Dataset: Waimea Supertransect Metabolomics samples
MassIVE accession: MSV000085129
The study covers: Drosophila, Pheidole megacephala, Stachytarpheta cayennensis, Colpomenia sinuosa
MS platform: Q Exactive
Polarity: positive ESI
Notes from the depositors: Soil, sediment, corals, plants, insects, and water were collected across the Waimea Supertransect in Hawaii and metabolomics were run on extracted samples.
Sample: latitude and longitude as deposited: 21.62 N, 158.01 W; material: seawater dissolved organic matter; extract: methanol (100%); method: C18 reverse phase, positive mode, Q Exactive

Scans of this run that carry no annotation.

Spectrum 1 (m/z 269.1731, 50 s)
<peakList>
<Peak mz="81.071" intensity="120"/>
<Peak mz="83.086" intensity="112"/>
<Peak mz="95.086" intensity="119"/>
<Peak mz="107.086" intensity="109"/>
<Peak mz="121.102" intensity="97"/>
<Peak mz="133.101" intensity="106"/>
<Peak mz="151.112" intensity="121"/>
<Peak mz="159.117" intensity="95"/>
<Peak mz="237.148" intensity="121"/>
<Peak mz="269.175" intensity="999"/>
</peakList>

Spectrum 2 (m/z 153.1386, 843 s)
<peakList>
<Peak mz="79.997" intensity="15"/>
<Peak mz="89.003" intensity="158"/>
<Peak mz="98.008" intensity="38"/>
<Peak mz="100.015" intensity="10"/>
<Peak mz="101.012" intensity="27"/>
<Peak mz="112.018" intensity="33"/>
<Peak mz="117.960" intensity="61"/>
<Peak mz="135.970" intensity="32"/>
<Peak mz="140.976" intensity="18"/>
<Peak mz="153.139" intensity="999"/>
</peakList>
